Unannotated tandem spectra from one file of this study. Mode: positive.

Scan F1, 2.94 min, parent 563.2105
                mz relative abundance
-------------------------------------
          563.2102                100

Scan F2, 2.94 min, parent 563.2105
                mz relative abundance
-------------------------------------
          563.2111                100
          185.0423                  7
           73.9039                  6
          530.0453                  6
          287.7801                  5
          113.0209                  5
           52.9309                  5
           50.0154                  4

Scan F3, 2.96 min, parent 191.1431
                mz relative abundance
-------------------------------------
          191.1431                100

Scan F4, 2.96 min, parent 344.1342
                mz relative abundance
-------------------------------------
          344.1342                100

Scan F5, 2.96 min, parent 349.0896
                mz relative abundance
-------------------------------------
          349.0895                100

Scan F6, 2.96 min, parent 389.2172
                mz relative abundance
-------------------------------------
          389.2172                100

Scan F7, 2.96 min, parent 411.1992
                mz relative abundance
-------------------------------------
          411.1992                100

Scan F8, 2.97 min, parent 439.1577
                mz relative abundance
-------------------------------------
          439.1577                100

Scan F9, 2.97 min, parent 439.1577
                mz relative abundance
-------------------------------------
          439.1581                100
          307.1154                  2

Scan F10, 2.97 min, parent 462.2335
                mz relative abundance
-------------------------------------
          462.2336                100

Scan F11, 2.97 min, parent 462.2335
                mz relative abundance
-------------------------------------
          462.2333                100
          228.0612                 35
          313.7906                 24
          342.9354                 22
           77.0752                 21

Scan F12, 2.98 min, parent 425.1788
                mz relative abundance
-------------------------------------
          425.1787                100

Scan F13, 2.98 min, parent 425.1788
                mz relative abundance
-------------------------------------
          425.1782                100
          138.8211                  3
          181.2231                  3

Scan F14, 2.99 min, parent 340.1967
                mz relative abundance
-------------------------------------
          340.1967                100

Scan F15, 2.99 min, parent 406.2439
                mz relative abundance
-------------------------------------
          406.2439                100

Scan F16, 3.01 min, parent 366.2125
                mz relative abundance
-------------------------------------
          366.2126                100

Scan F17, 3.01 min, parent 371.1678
                mz relative abundance
-------------------------------------
          371.1679                100

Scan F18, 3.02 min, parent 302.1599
                mz relative abundance
-------------------------------------
          302.1599                100

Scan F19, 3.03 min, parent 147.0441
                mz relative abundance
-------------------------------------
          147.0441                100
          145.0496                  4

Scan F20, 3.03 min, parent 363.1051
                mz relative abundance
-------------------------------------
          363.1051                100

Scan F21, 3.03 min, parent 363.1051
                mz relative abundance
-------------------------------------
          363.1051                100
           96.8354                  6
           74.1937                  4
          148.1759                  4
          177.3472                  4
          126.2727                  4
           51.5593                  4
          181.4173                  3
           87.2775                  3
           51.6779                  3

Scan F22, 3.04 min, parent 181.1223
                mz relative abundance
-------------------------------------
          181.1222                100

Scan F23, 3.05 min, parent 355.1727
                mz relative abundance
-------------------------------------
          355.1727                100

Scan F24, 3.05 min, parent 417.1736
                mz relative abundance
-------------------------------------
          417.1739                100
          414.1785                  1

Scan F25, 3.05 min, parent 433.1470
                mz relative abundance
-------------------------------------
          433.1470                100

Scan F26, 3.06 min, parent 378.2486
                mz relative abundance
-------------------------------------
          378.2485                100

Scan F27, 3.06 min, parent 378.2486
                mz relative abundance
-------------------------------------
           96.8361                100
          135.1175                 89
           74.1961                 89
           86.4387                 65
          258.3868                 63
           84.4761                 61
           51.5592                 57
          101.2508                 56
           76.5147                 54

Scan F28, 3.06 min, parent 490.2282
                mz relative abundance
-------------------------------------
          490.2281                100
          489.2303                  4

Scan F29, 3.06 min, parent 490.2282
                mz relative abundance
-------------------------------------
          189.1275                100
           72.9716                 22
           72.9752                 20
           92.8662                 13

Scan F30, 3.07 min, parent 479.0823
                mz relative abundance
-------------------------------------
          479.0828                100
